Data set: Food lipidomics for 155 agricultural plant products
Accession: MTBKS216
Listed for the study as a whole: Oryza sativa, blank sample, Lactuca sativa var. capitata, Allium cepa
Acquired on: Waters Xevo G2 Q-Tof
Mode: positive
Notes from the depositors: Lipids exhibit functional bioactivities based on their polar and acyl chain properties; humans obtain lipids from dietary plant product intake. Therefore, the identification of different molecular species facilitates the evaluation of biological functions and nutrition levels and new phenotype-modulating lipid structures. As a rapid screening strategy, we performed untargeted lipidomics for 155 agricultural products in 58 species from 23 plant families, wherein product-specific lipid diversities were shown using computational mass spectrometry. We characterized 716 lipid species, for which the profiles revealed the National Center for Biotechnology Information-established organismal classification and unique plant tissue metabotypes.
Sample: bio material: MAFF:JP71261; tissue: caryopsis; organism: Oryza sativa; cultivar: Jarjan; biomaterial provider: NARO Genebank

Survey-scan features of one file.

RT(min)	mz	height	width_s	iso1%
12.86	201.1143	8.2e2	8	-
12.86	267.1546	7.4e2	2	-
12.86	115.0767	6.7e2	3	-
12.86	187.0959	8.4e2	3	-
12.86	244.1550	6.2e2	1	-
12.87	253.1833	8.6e2	2	-
12.87	255.1595	8.5e2	4	-
12.87	171.1019	7.5e2	6	-
12.87	246.1710	7.4e2	7	-
12.87	195.1215	6.6e2	5	-
12.88	419.3147	6.8e2	2	-
12.88	229.1396	6.4e2	2	-
12.88	392.2852	6.3e2	4	-
12.88	225.1150	6.3e2	3	-
12.89	512.8555	1.8e3	2	22
12.89	495.8247	1.6e3	1	-
12.89	539.8756	1.2e3	4	-
12.89	111.0783	7.0e2	1	-
12.89	318.1877	5.9e2	4	-
12.89	587.9213	8.1e2	3	-
12.89	185.1181	7.8e2	11	-
12.90	228.1982	1.3e3	2	-
12.90	130.1581	7.7e2	3	-
12.90	188.9581	1.6e3	23	-
12.90	190.9588	1.6e3	21	-
12.90	181.0861	7.1e2	2	-
12.90	245.1349	6.4e2	3	-
12.91	179.1075	6.2e2	20	-
12.92	269.1352	8.0e2	3	-
12.92	111.0823	1.3e3	2	-
12.92	209.1157	8.1e2	6	-
12.92	244.1500	7.7e2	2	-
12.92	139.0758	6.8e2	2	-
12.93	156.0765	9.4e2	6	-
12.93	260.1456	7.6e2	2	-
12.93	239.1280	7.8e2	4	-
12.93	255.1558	7.6e2	4	-
12.93	246.1729	8.5e2	1	-
12.93	241.1460	6.2e2	3	-
12.94	251.1822	1.1e3	2	-
12.94	139.0517	8.8e2	3	-
12.95	171.1456	1.2e3	2	-
12.96	251.1625	6.2e2	3	-
12.96	151.1002	5.9e2	3	-
12.97	228.1932	8.6e2	2	-
12.97	211.0952	7.8e2	6	-
12.97	228.1970	1.0e3	8	-
12.97	199.1686	7.9e2	2	-
12.98	225.1092	9.0e2	2	-
12.98	153.0912	8.4e2	4	-
12.98	119.0892	8.4e2	2	-
12.98	195.1017	7.6e2	2	-
12.98	274.1673	6.7e2	5	-
12.98	245.1413	6.7e2	5	-
12.98	123.0805	9.0e2	3	-
12.98	195.1056	7.6e2	3	-
12.99	267.1192	7.1e2	4	-
12.99	288.1780	7.0e2	4	-
12.99	251.1257	5.9e2	4	-
13.00	156.0785	1.2e3	2	-
13.00	171.1462	1.1e3	1	-
13.00	228.1300	6.6e2	3	-
13.00	197.1203	7.7e2	4	-
13.01	171.1388	9.1e2	2	-
13.01	269.1514	7.9e2	2	-
13.01	151.0955	7.1e2	1	-
13.01	101.0604	1.0e3	2	-
13.01	129.1049	9.0e2	4	-
13.01	260.1520	8.7e2	7	-
13.01	209.1198	6.3e2	7	-
13.02	157.0874	1.2e3	9	-
13.02	201.1126	1.1e3	9	-
13.02	213.1126	9.7e2	9	-
13.02	255.1578	8.2e2	3	-
13.02	229.1127	6.4e2	2	-
13.03	103.9569	1.2e3	3	-
13.03	185.1195	6.3e2	3	-
13.03	237.1466	6.2e2	4	-
13.03	199.1692	6.2e2	2	-
13.03	211.1316	1.4e3	2	-
13.03	167.1047	8.6e2	2	-
13.03	269.1371	6.9e2	3	-
13.03	223.1356	6.4e2	2	-
13.04	255.1645	8.2e2	5	-
13.04	185.0814	7.1e2	6	-
13.04	213.1459	6.4e2	1	-
13.04	267.1542	6.2e2	4	-
13.05	183.1024	1.5e3	2	-
13.05	181.0883	6.2e2	7	-
13.05	213.1119	9.0e2	4	-
13.05	272.1449	6.8e2	4	-
13.05	251.1303	6.3e2	3	-
13.06	251.1878	9.8e2	3	-
13.06	274.1643	8.9e2	3	-
13.06	255.1542	8.6e2	2	-
13.06	245.1349	7.6e2	3	-
13.06	181.1213	7.6e2	3	-
13.06	215.1304	6.1e2	5	-
13.06	167.1068	1.4e3	6	-
13.06	157.0855	7.3e2	4	-
13.06	246.1657	6.1e2	2	-
13.06	255.1223	6.0e2	2	-
13.07	171.1480	1.2e3	4	-
13.07	197.1166	8.7e2	3	-
13.07	130.1587	6.8e2	3	-
13.07	229.1447	1.2e3	23	-
13.07	246.1703	1.1e3	3	-
13.07	237.1509	6.3e2	4	-
13.07	239.1258	6.2e2	4	-
13.08	163.1316	8.5e2	2	-
13.08	391.2771	7.7e2	3	-
13.08	243.1202	6.6e2	8	-
13.08	195.0999	6.0e2	1	-
13.08	151.1036	9.9e2	2	-
13.09	103.9546	1.1e3	3	-
13.09	211.0954	6.9e2	5	-
13.09	129.1019	6.7e2	4	-
13.09	139.0439	6.0e2	2	-
13.09	193.1444	6.2e2	3	-
13.10	170.1302	1.3e3	3	-
13.10	195.1028	8.6e2	2	-
13.10	141.0904	6.7e2	3	-
13.10	251.1811	7.6e2	3	-
13.10	251.1215	9.6e2	2	-
13.10	229.1085	8.6e2	2	-
13.10	269.1368	6.6e2	6	-
13.11	155.1102	1.2e3	2	-
13.11	225.1115	9.8e2	7	-
13.11	289.1874	6.4e2	1	-
13.11	170.1277	1.7e3	9	-
13.12	243.1248	7.4e2	4	-
13.12	195.0983	7.1e2	2	-
13.12	195.1377	6.6e2	4	-
13.13	244.1567	8.4e2	4	-
13.14	255.1597	1.0e3	10	-
13.15	251.1265	8.8e2	3	-
13.15	141.0889	7.5e2	4	-
13.16	139.0440	6.7e2	3	-
13.17	217.1034	7.3e2	2	-
13.17	143.0692	6.5e2	2	-
13.17	190.9583	1.4e3	21	-
13.17	213.1140	1.4e3	30	-
13.17	244.1535	1.0e3	3	-
13.18	262.1635	1.0e3	5	-
13.18	267.1556	9.0e2	6	-
13.18	228.1968	8.6e2	4	-
13.19	153.0860	9.3e2	3	-
13.19	105.9545	8.7e2	17	-
13.19	179.1038	8.4e2	5	-
13.19	288.1745	7.0e2	2	-
13.20	225.1132	9.3e2	20	-
13.20	213.1497	6.6e2	9	-
13.20	251.1792	9.8e2	4	-
13.20	246.1700	9.5e2	4	-
13.20	302.1952	8.0e2	2	-
13.20	223.1334	6.2e2	11	-
13.21	145.9858	9.4e2	9	-
13.21	239.1270	8.8e2	7	-
13.21	187.0957	8.4e2	15	-
13.21	119.0891	7.0e2	2	-
13.21	243.1240	6.9e2	4	-
13.22	139.0499	9.3e2	19	-
13.22	244.1622	8.2e2	5	-
13.22	271.1548	7.7e2	4	-
13.22	257.1368	6.3e2	15	-
13.23	141.0925	8.6e2	7	-
13.23	157.0902	8.0e2	5	-
13.23	260.1505	1.1e3	11	-
13.23	151.0993	5.9e2	8	-
13.24	261.1512	8.1e2	3	-
13.24	272.1432	6.2e2	4	-
13.25	288.1794	9.0e2	4	-
13.26	228.1935	8.4e2	3	-
13.26	119.0919	6.7e2	8	-
13.26	283.1593	6.6e2	4	-
13.26	251.1290	6.2e2	3	-
13.26	129.0955	6.1e2	6	-
13.27	197.1183	1.2e3	2	-
13.27	139.0443	8.5e2	3	-
13.27	225.1077	1.0e3	5	-
13.28	274.1660	1.1e3	8	-
13.29	269.1712	6.3e2	5	-
13.30	170.1291	1.7e3	15	-
13.30	239.1289	8.5e2	5	-
13.30	165.0918	7.1e2	14	-
13.30	251.1893	6.2e2	9	-
13.31	285.1738	5.9e2	3	-
13.32	134.1178	6.7e2	8	-
13.33	129.1013	9.7e2	14	-
13.33	239.1226	6.9e2	3	-
13.33	391.2844	6.5e2	5	-
13.33	195.1009	6.4e2	3	-
13.33	111.0794	7.4e2	3	-
13.33	137.0956	7.1e2	13	-
13.33	318.1907	6.2e2	14	-
13.34	267.1226	9.0e2	5	-
13.34	179.1093	8.3e2	5	-
13.34	274.1584	8.0e2	2	-
13.34	195.1310	6.7e2	5	-
13.35	229.1363	8.7e2	4	-
13.35	215.1286	7.4e2	9	-
13.35	237.1485	6.5e2	5	-
13.36	123.0810	1.2e3	20	-
13.36	151.1071	8.2e2	6	-
13.36	167.1078	9.1e2	11	-
13.36	119.0882	9.0e2	4	-
13.36	115.0748	6.1e2	3	-
13.36	237.1413	6.0e2	3	-
13.36	223.1304	5.9e2	7	-
13.38	251.1276	6.0e2	5	-
13.39	255.1198	7.8e2	3	-
13.40	225.1086	9.3e2	3	-
13.40	185.1177	9.1e2	13	-
13.40	244.1535	7.6e2	8	-
13.40	234.1311	7.4e2	2	-
13.41	229.1445	1.2e3	3	-
13.41	211.0986	1.2e3	7	-
13.41	391.2773	8.0e2	5	-
13.41	199.0966	6.7e2	5	-
13.41	134.1230	6.8e2	2	-
13.41	228.1966	1.1e3	8	-
13.41	203.0898	6.5e2	3	-
13.41	213.1413	6.1e2	3	-
13.42	239.1292	1.2e3	2	-
13.42	267.1544	7.5e2	3	-
13.42	195.1372	1.2e3	1	-
13.42	253.1428	1.0e3	12	-
13.43	260.1507	1.3e3	13	-
13.43	199.1003	6.2e2	5	-
13.44	157.0865	1.5e3	20	-
13.44	271.1548	8.4e2	10	-
13.44	262.1675	7.8e2	3	-
13.44	285.1718	6.0e2	3	-
13.44	165.0943	8.6e2	1	-
13.44	197.1238	6.9e2	4	-
13.45	171.1519	1.4e3	2	-
13.45	246.1742	1.0e3	5	-
13.45	274.1654	8.4e2	2	-
13.45	244.1573	1.2e3	4	-
13.45	170.1290	1.2e3	2	-
13.45	171.1478	1.0e3	2	-
13.45	193.1161	8.5e2	3	-
13.45	241.1441	7.7e2	17	-
13.45	195.1233	7.4e2	6	-
13.45	145.9880	6.4e2	6	-
13.45	188.9612	1.3e3	3	-
13.45	243.1582	8.0e2	3	-
13.45	111.0832	6.7e2	3	-
13.46	225.1131	1.5e3	4	-
13.46	201.1136	1.1e3	16	-
13.46	141.0945	7.7e2	5	-
13.46	229.1077	6.2e2	5	-
13.46	213.1454	5.9e2	2	-
13.47	195.1033	1.2e3	2	-
13.47	269.1372	9.2e2	18	-
13.47	241.1496	6.3e2	5	-
13.48	215.1305	7.7e2	8	-
13.48	139.0777	6.9e2	6	-
13.48	243.1257	7.4e2	7	-
13.48	117.0905	6.5e2	2	-
13.49	187.0981	1.1e3	3	-
13.49	155.1123	9.0e2	4	-
13.49	283.1554	8.1e2	7	-
13.49	267.1575	8.0e2	3	-
13.49	101.0612	6.8e2	2	-
13.49	179.1123	6.5e2	6	-
13.49	141.0890	6.5e2	3	-
13.49	228.1322	6.4e2	2	-
13.49	217.1079	1.3e3	5	-
13.50	274.1684	1.5e3	4	-
13.50	209.1212	1.2e3	3	-
13.50	113.0608	6.6e2	3	-
13.51	237.1494	1.1e3	4	-
13.51	244.1539	7.8e2	2	-
13.51	171.0636	6.9e2	2	-
13.51	283.1602	5.9e2	3	-
13.51	267.1383	7.8e2	2	-
13.51	304.1757	7.1e2	2	-
13.52	223.1356	8.5e2	2	-
13.52	105.9545	8.4e2	3	-
13.52	251.1316	7.7e2	2	-
13.53	260.1474	1.2e3	3	-
13.53	171.1474	9.9e2	3	-
13.54	195.1338	9.1e2	2	-
13.54	185.0833	6.3e2	3	-
13.54	141.0917	9.7e2	1	-
13.54	195.1395	9.4e2	4	-
13.54	145.9825	8.1e2	1	-
13.54	225.1469	7.0e2	3	-
13.54	228.1992	1.1e3	9	-
13.55	267.1209	1.2e3	1	-
13.55	129.1022	8.9e2	4	-
13.55	220.1545	8.8e2	1	-
13.55	197.1217	7.6e2	3	-
13.55	272.1480	6.9e2	2	-
13.55	201.1137	8.9e2	9	-
13.55	171.1507	8.8e2	2	-
13.55	169.1244	6.7e2	3	-
13.55	181.1247	6.0e2	2	-
13.56	255.1242	8.1e2	5	-
13.56	262.1716	7.1e2	2	-
13.56	115.0770	6.2e2	5	-
13.56	182.1930	6.0e2	2	-
13.57	185.0834	9.6e2	2	-
13.57	153.0897	9.0e2	4	-
13.57	199.0978	6.0e2	6	-
13.57	262.1667	1.1e3	2	-
13.57	139.0767	6.6e2	8	-
13.57	391.2794	6.4e2	2	-
13.57	253.1827	6.0e2	1	-
13.58	188.9605	1.4e3	5	-
13.58	190.9578	1.1e3	4	-
13.58	288.1821	1.1e3	9	-
13.58	111.0828	6.1e2	3	-
13.58	119.0921	7.3e2	1	-
13.59	267.1473	9.0e2	2	-
13.59	157.0826	6.1e2	3	-
13.59	251.1828	7.6e2	2	-
13.59	246.1392	6.9e2	3	-
13.59	167.0722	6.8e2	1	-
13.60	253.1405	1.2e3	3	-
13.60	211.0945	1.0e3	3	-
13.60	125.0978	6.7e2	2	-
13.60	171.1021	1.2e3	12	-
13.60	267.1601	7.2e2	2	-
13.60	197.1543	7.0e2	2	-
13.60	209.1194	1.1e3	9	-
13.60	302.2019	6.7e2	3	-
13.61	241.1441	7.3e2	5	-
13.61	197.1181	7.2e2	5	-
13.61	129.1060	7.1e2	5	-
13.61	239.1296	6.8e2	2	-
13.62	213.1452	6.4e2	1	-
13.62	155.1094	1.3e3	6	-
13.62	225.1493	7.1e2	2	-
13.62	243.1271	6.5e2	3	-
13.62	217.1091	6.4e2	2	-
13.62	197.1555	5.9e2	9	-
13.63	195.1051	6.2e2	2	-
13.63	119.0913	8.7e2	3	-
13.63	255.1954	8.0e2	5	-
13.64	255.1619	1.5e3	11	-
13.64	155.1059	1.4e3	2	-
13.64	188.9573	1.3e3	2	-
13.64	211.1058	7.7e2	2	-
13.64	267.1534	7.4e2	2	-
13.64	193.1431	6.1e2	2	-
13.64	134.1188	6.0e2	2	-
13.64	229.1450	1.7e3	9	-
13.64	228.2017	1.2e3	4	-
13.64	272.1859	8.2e2	3	-
13.64	276.1426	8.0e2	4	-
13.64	153.0962	7.2e2	3	-
13.65	171.1518	1.0e3	4	-
13.65	195.0995	7.6e2	2	-
13.65	251.1310	6.8e2	6	-
13.65	239.1629	6.0e2	2	-
13.66	195.1230	6.6e2	3	-
13.66	111.0833	6.1e2	5	-
13.66	139.0774	6.1e2	5	-
13.66	127.0776	5.9e2	3	-
13.66	213.1146	1.4e3	4	18
13.67	311.1479	6.9e2	3	-
13.67	165.0919	1.1e3	1	-
13.67	115.0776	1.1e3	5	-
13.67	293.1736	7.9e2	1	-
13.67	187.0975	7.4e2	9	-
13.67	195.1402	8.8e2	4	-
13.68	255.1582	1.0e3	1	-
13.68	243.1268	8.2e2	4	-
13.68	181.1246	6.7e2	8	-
13.68	179.1088	6.6e2	5	-
13.68	269.1760	6.0e2	4	-
13.68	149.9226	6.0e2	3	-
13.69	141.0954	1.1e3	2	-
13.69	213.1504	7.6e2	13	-
13.69	257.1397	7.1e2	14	-
13.69	255.1234	6.5e2	2	-
13.69	211.0971	6.3e2	2	-
13.69	223.1331	6.2e2	8	-
13.69	271.1594	7.7e2	3	-
13.70	155.1088	1.4e3	23	-
13.70	260.1842	5.9e2	2	-
13.70	171.1049	1.2e3	4	-
13.70	170.1331	9.7e2	2	-
13.70	171.1495	1.8e3	2	-
13.70	229.1108	6.5e2	7	-
13.71	229.1439	1.2e3	2	-
13.71	245.1394	8.7e2	10	-
13.71	244.1583	7.6e2	2	-
13.71	188.9605	1.3e3	5	-
13.71	157.0880	1.1e3	9	-
13.71	199.1008	8.7e2	3	-
13.71	129.1059	8.4e2	3	-
13.71	111.0804	7.1e2	3	-
13.71	241.1507	5.9e2	2	-
13.72	302.1977	7.2e2	4	-
13.72	262.1641	9.4e2	4	-
13.72	197.1205	9.1e2	8	-
13.72	193.1253	6.7e2	5	-
